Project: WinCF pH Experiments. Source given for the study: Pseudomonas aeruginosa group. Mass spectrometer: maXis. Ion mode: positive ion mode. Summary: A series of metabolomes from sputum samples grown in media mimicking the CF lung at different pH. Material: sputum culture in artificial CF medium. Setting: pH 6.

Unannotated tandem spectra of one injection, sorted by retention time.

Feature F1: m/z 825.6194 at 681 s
# 50-100%
184.0739 / 334.1664 / 374.1586
# 15-50%
164.0029 / 250.1094 / 279.0869 / 280.0906 / 295.1140 / 295.1190 / 297.0978 / 302.1835 / 346.1667 / 350.1603 / 352.1747 / 355.1424 / 375.1684 / 392.1700 / 448.2337 / 522.5928 / 551.5034 / 766.6009 / 809.5573 / 822.5491
# 4-15%
120.9695 / 126.0013 / 261.1724 / 273.1774 / 315.2106 / 327.1407 / 330.1786 / 353.1635 / 464.3063 / 504.3004 / 523.4247 / 766.5638 / 823.5733

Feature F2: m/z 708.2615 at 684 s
# 50-100%
667.2360
# 15-50%
668.2454 / 669.2329 / 670.2285
# 4-15%
123.1208 / 184.0735 / 279.0827 / 482.5285 / 551.3306 / 585.4863 / 651.2048 / 685.2478 / 705.7913 / 706.5294 / 708.2653
# 0-4%
109.1016 / 133.0585 / 166.0575 / 175.1020 / 211.1546 / 217.1938 / 265.1435 / 268.3056 / 271.2080 / 286.3127 / 299.0183 / 426.3965 / 433.1315 / 491.3392 / 522.5924 / 534.2369 / 607.3937 / 651.2179 / 653.1995 / 671.2072 / 687.2573

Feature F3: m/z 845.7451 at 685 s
# 50-100%
184.1022 / 845.7452
# 15-50%
297.1412 / 843.7394
# 4-15%
118.1126 / 123.1364 / 217.1252 / 235.1618 / 279.1298 / 280.1347 / 281.1333 / 282.3254 / 298.1414 / 299.1528 / 308.1839 / 340.3459 / 375.2235 / 409.2888 / 420.2686 / 426.3301 / 439.4706 / 522.6757 / 523.6779 / 547.3282 / 550.5653 / 552.5869 / 565.6547 / 577.6099 / 647.5384 / 783.7123 / 785.7199 / 842.7672 / 842.9788 / 843.7587 / 843.7795 / 843.9869

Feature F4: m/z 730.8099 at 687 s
# 50-100%
184.1317
# 15-50%
239.1675 / 532.6762
# 4-15%
72.0355 / 97.0573 / 184.1583 / 186.8371 / 207.1916 / 215.1380 / 238.1517 / 248.2105 / 253.1493 / 279.1738 / 280.1917 / 294.2256 / 297.1956 / 353.2773 / 391.4080 / 477.4722 / 520.6698 / 533.6718 / 534.6732 / 550.7013 / 551.6924 / 673.6721 / 673.8588
# 0-4%
101.1022 / 109.1354 / 138.1132 / 221.1539 / 261.2360 / 262.1644 / 431.5278 / 451.4316 / 728.2366 / 728.7457

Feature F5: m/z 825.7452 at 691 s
# 50-100%
184.1015 / 334.2190 / 352.2345
# 15-50%
101.0875 / 279.1329 / 295.1623 / 306.2180 / 322.1818 / 332.1973 / 335.2274 / 337.1850 / 350.2163 / 353.2283 / 374.2177 / 446.3663 / 464.3797 / 477.3873 / 522.6775 / 523.6736 / 766.6869
# 4-15%
133.1101 / 235.1368 / 242.2016 / 251.1381 / 293.2106 / 298.2017 / 308.2036 / 328.2090 / 524.4160 / 537.6583 / 576.5255 / 636.5436 / 756.7335 / 767.6638 / 768.6722 / 825.7445

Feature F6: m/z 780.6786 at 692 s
# 50-100%
147.0045 / 184.1019 / 780.6797
# 15-50%
308.1972 / 522.6793 / 597.5824 / 599.5999 / 600.6004 / 721.5934 / 722.5903 / 723.6071 / 724.6221
# 4-15%
86.1093 / 123.1345 / 156.8752 / 178.0554 / 180.0158 / 184.1336 / 184.1549 / 241.1664 / 248.1503 / 251.1340 / 259.1936 / 264.3107 / 274.1844 / 339.3533 / 502.4102 / 522.2986 / 576.6215 / 598.5872 / 600.7029 / 601.6077 / 619.6278 / 638.6543 / 776.6605 / 778.8280

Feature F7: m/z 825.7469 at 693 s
# 50-100%
101.0868 / 184.1039 / 334.2186 / 352.2334
# 15-50%
102.0852 / 120.9887 / 124.1071 / 157.0919 / 276.1598 / 277.1558 / 278.1811 / 279.1399 / 295.1681 / 297.1465 / 316.2137 / 322.1866 / 332.2071 / 335.2190 / 337.1740 / 340.1928 / 352.1953 / 353.2392 / 354.2313 / 355.1922 / 374.2232 / 391.2775 / 408.2810 / 464.3781 / 465.3833 / 477.3898
# 4-15%
270.2256 / 303.2524 / 317.2723 / 393.2422 / 467.3777 / 689.7379

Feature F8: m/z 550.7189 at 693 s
# 50-100%
550.7154
# 4-15%
59.9138 / 97.1129 / 120.1047 / 134.1029 / 161.1796 / 191.1700 / 198.1258 / 209.1835 / 212.1931 / 228.2661 / 252.3107 / 258.1034 / 264.3061 / 271.3215 / 282.2997 / 284.3412 / 286.3581 / 299.3669 / 310.3513 / 333.2001 / 346.2661 / 352.4229 / 369.3216 / 440.4601 / 461.4827 / 504.2880 / 531.6309 / 532.6279 / 533.6333 / 534.6436 / 535.0145 / 535.6411 / 548.5743 / 548.6571 / 548.6867

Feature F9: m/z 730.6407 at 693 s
# 50-100%
184.1020
# 15-50%
477.4031 / 730.6406
# 4-15%
86.1092 / 97.1070 / 101.0846 / 111.1305 / 133.1124 / 161.1594 / 173.1110 / 178.1907 / 225.1143 / 233.1275 / 250.1808 / 251.1311 / 264.3133 / 279.1344 / 297.1455 / 316.2710 / 335.2135 / 341.3598 / 343.2209 / 358.2350 / 383.2421 / 420.2250 / 445.4768 / 461.5339 / 512.4412 / 520.9229 / 532.5933 / 591.6147 / 666.6183 / 687.5529 / 727.6304 / 727.8095 / 728.7841

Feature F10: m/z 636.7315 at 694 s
# 50-100%
264.3118 / 265.3128
# 15-50%
101.0853 / 255.2908 / 266.3260 / 267.2460 / 268.1511 / 282.3267 / 282.3544 / 633.7043
# 4-15%
93.0856 / 111.1304 / 121.1242 / 124.1093 / 195.0957 / 211.0854 / 215.1747 / 219.1618 / 219.2030 / 248.1564 / 249.1847 / 253.3158 / 254.1138 / 283.3269 / 333.2326 / 334.4058 / 335.3553 / 338.3984 / 363.3060 / 496.4391 / 511.5503 / 522.6483 / 529.4557 / 573.6177 / 598.6094 / 619.7233

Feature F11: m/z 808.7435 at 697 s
# 50-100%
184.1092 / 808.7402
# 15-50%
147.0085 / 625.6302 / 749.6547
# 4-15%
81.8951 / 119.1044 / 125.0478 / 142.9774 / 162.1305 / 186.1152 / 250.1861 / 283.3182 / 314.1995 / 389.2976 / 392.9485 / 423.3222 / 480.6601 / 496.6826 / 522.6973 / 524.7368 / 542.4484 / 551.5942 / 598.4263 / 603.6434 / 605.6699 / 623.6166 / 624.6306 / 648.4970 / 711.7563 / 750.6535 / 752.6617 / 752.7517 / 805.0369 / 805.7215 / 806.7347

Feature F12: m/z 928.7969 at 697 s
# 50-100%
928.7971
# 15-50%
323.1811 / 362.2245 / 522.7030 / 760.7316
# 4-15%
83.0995 / 87.0583 / 118.1279 / 149.0549 / 166.1266 / 184.1071 / 206.8282 / 249.1621 / 277.2574 / 279.2631 / 292.2755 / 337.1534 / 339.1605 / 343.3434 / 351.3127 / 365.1817 / 372.2592 / 373.2578 / 390.2636 / 415.3351 / 494.6560 / 502.4104 / 522.4349 / 523.7094 / 536.6779 / 565.4444 / 625.6668 / 758.7471 / 759.7304 / 761.7247 / 869.7913

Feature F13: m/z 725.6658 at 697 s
# 50-100%
250.1948 / 269.1541
# 15-50%
105.0907 / 184.1100 / 208.1742 / 231.2362 / 241.1202 / 251.1389 / 251.1997 / 252.1419 / 271.1542 / 276.1826 / 279.1841 / 289.2923 / 294.1920 / 627.6656 / 722.7972 / 723.7994
# 4-15%
101.0896 / 101.1061 / 115.1350 / 146.0316 / 151.1031 / 160.1721 / 166.1240 / 201.1270 / 252.1111 / 270.1552 / 280.2047 / 287.2704 / 312.2132 / 315.2787 / 319.2056 / 326.2289 / 331.2079 / 495.5003

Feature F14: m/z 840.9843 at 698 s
# 50-100%
279.1941 / 297.2120
# 15-50%
184.1436 / 235.1847 / 346.2989 / 347.3014 / 409.3769 / 642.8748 / 660.8881 / 661.8809 / 782.8668 / 838.9803
# 4-15%
118.1311 / 206.9765 / 207.1866 / 217.1702 / 251.1894 / 261.1787 / 280.1972 / 294.2895 / 298.2172 / 318.2948 / 336.2778 / 337.2777 / 351.2410 / 364.3155 / 365.3257 / 366.3268 / 454.6750 / 521.5474 / 524.8118 / 540.5675 / 780.8632 / 823.0065 / 824.0018 / 840.9835

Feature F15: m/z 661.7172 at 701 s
# 50-100%
661.7158
# 15-50%
225.1625
# 4-15%
133.1366 / 166.1595 / 197.1553 / 206.1032 / 224.8562 / 226.1659 / 325.2098 / 433.4903 / 437.3823 / 477.5057 / 482.7217 / 489.5003 / 549.5499 / 550.5485 / 601.6624 / 602.6683 / 658.7413 / 658.8558 / 659.7542 / 659.8546
# 0-4%
89.0914 / 124.1323 / 165.1538 / 213.1963 / 267.1686 / 283.2964 / 447.6746 / 482.4583 / 490.5014 / 490.7430 / 522.6674 / 587.7715 / 614.8378 / 625.8110

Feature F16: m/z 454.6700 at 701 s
# 50-100%
452.6546 / 454.6713
# 4-15%
88.1070 / 114.1321 / 123.1657 / 127.1314 / 158.1570 / 161.1919 / 226.8731 / 254.7527 / 358.3845 / 362.4459 / 390.4272 / 416.1124 / 436.6501 / 437.6510 / 446.5017 / 451.2025 / 452.9908
# 0-4%
134.1183 / 204.9118 / 241.2128 / 411.0905 / 425.3369

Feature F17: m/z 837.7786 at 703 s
# 50-100%
184.1063 / 279.1396 / 297.1536 / 346.2299 / 364.2455 / 365.2505
# 15-50%
189.1204 / 264.3175 / 280.1375 / 297.1908 / 298.1546 / 318.2271 / 328.2194 / 336.2108 / 337.2039 / 347.2331 / 357.1324 / 366.2437 / 387.3610 / 409.3013 / 476.3914 / 522.6913 / 537.4310 / 642.7313 / 660.7574 / 761.7429 / 834.6997 / 835.8245
# 4-15%
185.1140 / 235.1417 / 295.1705 / 406.2533 / 477.3974 / 630.7416 / 651.5947 / 662.5765

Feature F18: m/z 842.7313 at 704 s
# 50-100%
297.1526 / 842.7330
# 15-50%
184.1064 / 279.1363 / 298.1519 / 346.2277
# 4-15%
118.1112 / 207.1331 / 208.1457 / 235.1437 / 251.1338 / 264.3177 / 265.3208 / 280.1426 / 299.1537 / 309.1917 / 310.3662 / 319.2166 / 323.2216 / 364.2404 / 365.2426 / 409.2976 / 476.3772 / 540.4585 / 573.5878 / 631.7364 / 642.7345 / 643.7346 / 653.6018 / 660.7458 / 682.7517 / 780.7347 / 782.7032 / 785.7202 / 840.8094 / 840.9804

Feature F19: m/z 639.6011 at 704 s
# 50-100%
225.1163 / 264.3175
# 15-50%
179.1023 / 197.1141 / 207.1041 / 211.1028 / 226.1184 / 253.3192 / 265.3178 / 266.3280 / 282.3293 / 619.7325
# 4-15%
137.0899 / 147.0308 / 151.1016 / 167.0636 / 169.1127 / 189.1264 / 191.1605 / 191.9942 / 192.1733 / 225.1671 / 235.1029 / 237.2332 / 251.3024 / 252.3104 / 253.1222 / 269.1477 / 272.3075 / 278.3349 / 279.3419 / 291.2293 / 366.3824 / 536.6832 / 601.6424 / 636.7071

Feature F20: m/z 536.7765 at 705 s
# 50-100%
536.7774
# 0-4%
97.0941 / 102.1343 / 173.9043 / 226.8264 / 284.3292 / 284.7014 / 298.3367 / 313.9691 / 321.3573 / 417.2821 / 485.4682 / 489.5331 / 526.6202 / 533.7360 / 534.7624

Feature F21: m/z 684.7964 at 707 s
# 50-100%
225.1597
# 15-50%
243.1784
# 4-15%
101.0959 / 105.1112 / 109.1444 / 125.1543 / 133.1337 / 179.1337 / 180.1444 / 189.1293 / 207.1398 / 226.1604 / 227.1690 / 245.1797 / 258.1865 / 271.2608 / 292.3235 / 301.2527 / 337.3316 / 355.3464 / 459.4509 / 465.7068 / 467.5152 / 522.7836 / 547.6712 / 579.6842 / 587.7337 / 608.6203 / 637.8757 / 664.8743 / 681.8182 / 682.9582 / 684.7970
# 0-4%
97.1353 / 160.0292 / 264.2242

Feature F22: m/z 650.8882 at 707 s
# 50-100%
264.2193
# 15-50%
220.1766 / 225.1599 / 262.2050 / 280.2236 / 282.2369
# 4-15%
82.0949 / 93.1022 / 95.1177 / 112.8667 / 150.1487 / 163.1692 / 184.1344 / 213.2151 / 216.1873 / 251.2659 / 252.2249 / 259.0818 / 262.1405 / 263.2148 / 265.2267 / 355.3435 / 536.7853 / 601.6241 / 607.7648 / 614.8539 / 632.7591 / 633.8740 / 646.8754 / 648.6884 / 648.8330 / 648.8875 / 648.9603

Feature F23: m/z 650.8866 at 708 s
# 50-100%
264.2210
# 15-50%
192.2092 / 262.2057 / 280.2243 / 281.2260 / 536.7662 / 632.8677 / 647.8780 / 648.8770
# 4-15%
68.9053 / 83.1160 / 108.1271 / 165.1964 / 173.1974 / 179.1693 / 190.1956 / 208.2426 / 211.1389 / 216.1840 / 236.2187 / 249.2690 / 262.2467 / 282.1548 / 282.2361 / 287.3382 / 380.4600 / 452.6836 / 453.6554 / 466.6992 / 467.7160 / 476.5575 / 589.7675 / 614.8571 / 633.8530 / 646.8682 / 648.9924

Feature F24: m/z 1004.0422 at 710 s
# 50-100%
1004.0395
# 15-50%
361.3694 / 377.2626 / 466.7129 / 494.7479 / 522.7859 / 661.7040 / 662.7132 / 836.9667
# 4-15%
87.0774 / 101.1082 / 145.0116 / 152.1360 / 229.1954 / 239.0392 / 317.3004 / 351.3672 / 357.2126 / 389.3176 / 395.2796 / 454.6778 / 455.2928 / 467.4335 / 482.7126 / 483.7024 / 490.4007 / 523.7980 / 583.5385 / 618.7890 / 661.5313 / 663.7309 / 781.8864 / 788.9013 / 1000.0627 / 1001.0940 / 1002.0670

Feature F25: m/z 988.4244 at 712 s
# 50-100%
452.6520 / 536.7770
# 15-50%
453.6586 / 537.7810 / 538.7953 / 661.7057
# 4-15%
89.0911 / 101.1083 / 132.1497 / 133.1515 / 161.1712 / 162.1825 / 224.2209 / 243.0187 / 255.2599 / 302.0066 / 387.7318 / 423.2920 / 454.6753 / 466.7052 / 494.7546 / 496.7585 / 509.7867 / 522.7941 / 537.9340 / 539.6323 / 540.8199 / 612.6736 / 631.7768 / 650.6812 / 662.7263 / 663.7228 / 705.6980 / 794.9297 / 852.9755 / 853.9715

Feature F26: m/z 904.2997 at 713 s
# 50-100%
452.6559 / 453.6578
# 15-50%
454.6688 / 603.7654
# 4-15%
101.1086 / 147.1344 / 149.1453 / 168.1775 / 184.1455 / 193.1935 / 268.1038 / 284.1001 / 383.4268 / 422.1201 / 429.2660 / 451.4158 / 482.7218 / 483.7213 / 494.7599 / 522.7925 / 523.8014 / 577.7479 / 578.7405 / 591.7152 / 604.7701 / 605.7800 / 658.7373 / 661.7077 / 662.7251 / 739.9183 / 756.8459 / 779.0753 / 836.9939 / 839.9742 / 900.0073 / 900.1027

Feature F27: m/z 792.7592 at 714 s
# 50-100%
184.1068
# 15-50%
185.1119 / 283.3194 / 494.6569 / 522.6973 / 536.6793 / 790.6891
# 4-15%
101.0894 / 110.0923 / 120.9898 / 161.1133 / 177.1462 / 181.1749 / 185.9747 / 214.1757 / 231.1861 / 247.2935 / 253.1741 / 293.1100 / 321.2095 / 325.0297 / 338.2232 / 347.2936 / 421.3539 / 431.3244 / 495.6606 / 522.6625 / 552.1505 / 605.6661 / 654.6781 / 788.7683 / 789.7305 / 789.8275 / 790.0462 / 790.7244 / 790.8905

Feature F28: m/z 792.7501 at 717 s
# 50-100%
184.1055
# 15-50%
522.6909
# 4-15%
110.1245 / 153.1552 / 154.1310 / 157.1967 / 168.9205 / 171.0667 / 181.1381 / 185.1068 / 186.1102 / 187.1321 / 264.3119 / 292.1988 / 301.1942 / 320.2038 / 321.2295 / 337.1655 / 392.2835 / 416.3856 / 494.6545 / 507.4844 / 516.4854 / 517.6290 / 523.6873 / 537.6708 / 604.6368 / 633.6868 / 649.6298 / 651.6683 / 661.5836 / 788.7510 / 789.6542 / 789.7656 / 789.8396 / 790.7527

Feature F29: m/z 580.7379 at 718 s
# 50-100%
536.6693
# 15-50%
225.1181 / 335.4011 / 492.5440 / 537.6774 / 577.5557 / 578.7536
# 4-15%
125.0989 / 139.0936 / 141.1149 / 150.1927 / 177.9469 / 207.2106 / 239.2786 / 242.2894 / 254.2702 / 264.1761 / 282.2232 / 303.1952 / 326.3105 / 334.2479 / 359.2275 / 364.1804 / 396.4881 / 489.4341 / 491.4020 / 491.5562 / 522.6989 / 523.6483 / 524.2582 / 525.6748 / 546.5680 / 546.6182 / 578.6356 / 578.6735 / 578.7088

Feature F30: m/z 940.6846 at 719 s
# 50-100%
297.0966 / 351.1093 / 374.1592 / 377.1265 / 494.5656 / 522.5877 / 882.7536 / 940.6864
# 15-50%
114.1035 / 184.0791 / 213.1907 / 251.1123 / 261.2132 / 327.0974 / 374.0786 / 390.1649 / 395.1363 / 396.1308 / 409.2168 / 424.1470 / 434.1851 / 447.2333 / 464.2275 / 482.2312 / 483.5679 / 508.2491 / 520.8155 / 537.5822 / 603.5220 / 608.3516 / 728.6174 / 836.6507 / 848.4477 / 920.7628 / 938.6389 / 938.6957

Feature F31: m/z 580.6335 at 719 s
# 50-100%
254.2846 / 268.2949 / 282.3143 / 536.5762 / 537.5758
# 15-50%
109.0996 / 124.0859 / 128.0867 / 130.1581 / 149.1655 / 213.1617 / 277.2226 / 283.3177 / 286.3116 / 296.3284 / 309.2558 / 312.3262 / 326.7477 / 452.4840 / 492.5466 / 510.5625 / 520.5887 / 521.5779 / 536.6561 / 538.5810 / 539.6273 / 562.5948 / 563.5882 / 577.4597 / 578.4480 / 578.6633
# 4-15%
154.9286 / 273.1895 / 480.5216 / 522.5585 / 541.4713

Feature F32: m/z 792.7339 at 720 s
# 50-100%
184.1018
# 4-15%
86.1077 / 97.0888 / 124.1019 / 125.0175 / 133.1149 / 155.1708 / 156.1679 / 160.0977 / 162.9781 / 164.0334 / 174.1395 / 185.1057 / 210.1120 / 225.2622 / 227.1728 / 241.2608 / 254.2613 / 265.3055 / 320.1982 / 336.2350 / 369.4149 / 445.5161 / 464.3115 / 488.3769 / 505.4285 / 513.5818 / 522.6841 / 523.6804 / 536.6727 / 579.6246 / 695.7288 / 697.7152 / 698.7227 / 789.7483 / 790.9273

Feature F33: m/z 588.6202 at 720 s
# 50-100%
588.6210
# 15-50%
123.0963 / 585.7165
# 4-15%
120.0953 / 137.1233 / 147.1400 / 149.1532 / 189.1950 / 229.2540 / 250.1948 / 266.3168 / 279.2723 / 283.3033 / 317.2315 / 323.2865 / 364.3126 / 390.1828 / 390.3949 / 392.3535 / 411.4420 / 457.3766 / 477.5337 / 487.5338 / 519.6321 / 520.6885 / 529.4894 / 539.5826 / 541.3295 / 544.5257 / 544.6185 / 551.5717 / 569.6696 / 572.6295 / 585.8007 / 586.6497 / 586.6920

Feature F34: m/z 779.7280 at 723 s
# 50-100%
320.1975
# 15-50%
147.0009 / 184.0979 / 294.1706 / 321.1992 / 597.5812 / 721.5883
# 4-15%
86.1050 / 99.0942 / 101.0831 / 124.0985 / 129.1721 / 145.0984 / 150.9538 / 214.1462 / 299.3382 / 305.1421 / 327.2021 / 338.2110 / 365.3876 / 436.3285 / 444.2666 / 445.3441 / 450.3503 / 508.6736 / 522.6794 / 536.6469 / 537.6599 / 562.4843 / 563.5025 / 575.5084 / 576.5784 / 577.6132 / 637.6482 / 722.5919 / 722.6007

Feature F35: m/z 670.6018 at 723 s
# 50-100%
670.6000
# 4-15%
100.9312 / 124.1030 / 132.1215 / 133.1059 / 138.1202 / 165.1384 / 167.2039 / 199.0922 / 205.1863 / 240.1327 / 253.3152 / 259.3241 / 263.2670 / 269.2779 / 278.1711 / 309.2501 / 309.3573 / 311.2237 / 341.3583 / 342.3470 / 344.2735 / 369.4000 / 371.3128 / 391.3548 / 409.3407 / 446.3033 / 447.3223 / 481.3990 / 531.5403 / 558.4631 / 573.5758 / 629.4514 / 666.7112 / 667.4177 / 667.7031

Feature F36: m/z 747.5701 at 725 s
# 50-100%
320.1495
# 15-50%
184.0713 / 264.2694 / 274.1447 / 564.5295 / 603.5367 / 745.5498 / 747.5707
# 4-15%
86.0923 / 109.0788 / 123.0837 / 135.1097 / 153.0663 / 175.1446 / 241.0708 / 265.2675 / 275.2733 / 284.1244 / 302.1405 / 311.1043 / 321.1471 / 338.1545 / 425.4295 / 466.5291 / 495.5719 / 521.3102 / 522.5963 / 535.5134 / 536.5401 / 546.5280 / 548.5455 / 604.5367 / 605.5430 / 621.4039 / 695.9135 / 745.8618

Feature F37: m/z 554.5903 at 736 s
# 50-100%
264.3055
# 15-50%
252.3054 / 254.3128 / 265.3102 / 282.3167 / 551.7124 / 552.7202
# 4-15%
100.0834 / 102.0760 / 109.0608 / 109.0815 / 111.0944 / 121.1630 / 135.1308 / 139.0974 / 153.0703 / 170.1432 / 181.0729 / 184.1911 / 191.2068 / 227.8495 / 236.2680 / 248.1351 / 253.3017 / 256.9393 / 266.3188 / 270.3206 / 272.3061 / 273.3018 / 282.3492 / 283.3242 / 284.3299 / 440.3914 / 507.6971 / 521.6642 / 535.6414

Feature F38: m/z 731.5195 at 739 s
# 50-100%
184.0985
# 15-50%
731.5233
# 4-15%
86.1063 / 124.1088 / 125.0160 / 163.1303 / 164.1322 / 168.1578 / 177.1877 / 185.0990 / 186.1119 / 236.1278 / 283.1281 / 308.0349 / 308.3490 / 331.1963 / 339.3433 / 387.1627 / 387.9689 / 389.3170 / 398.2243 / 405.3971 / 422.3988 / 437.0941 / 480.5761 / 506.1625 / 522.6581 / 530.4511 / 536.6397 / 547.5829 / 591.6098 / 651.6229 / 685.5250 / 727.5566 / 727.6309 / 729.5304

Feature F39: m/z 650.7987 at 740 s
# 50-100%
264.3314
# 15-50%
265.3341 / 282.3453
# 4-15%
283.3417 / 536.7014 / 614.7725 / 634.7830
# 0-4%
81.0925 / 82.0856 / 95.1048 / 111.1199 / 124.1137 / 137.1576 / 153.1370 / 160.0376 / 174.9283 / 235.2960 / 252.1906 / 252.8762 / 253.2462 / 263.2197 / 285.3039 / 308.2566 / 310.3825 / 311.3753 / 341.3780 / 375.3335 / 523.6879 / 568.6387 / 577.6436 / 632.7791 / 633.7821 / 647.7047 / 647.7984

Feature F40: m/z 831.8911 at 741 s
# 50-100%
184.1160
# 4-15%
60.0769 / 101.0941 / 104.1371 / 109.1234 / 137.1599 / 152.1716 / 183.8478 / 185.1188 / 191.1705 / 199.1914 / 221.2316 / 263.2971 / 265.3107 / 334.2055 / 369.3529 / 370.2667 / 433.3414 / 441.5242 / 444.3736 / 478.3441 / 494.6779 / 496.6536 / 499.4754 / 522.7156 / 523.7162 / 536.6990 / 537.7314 / 576.6299 / 617.6418 / 666.7928 / 689.8091 / 690.8690 / 750.4979 / 828.2023 / 830.0305
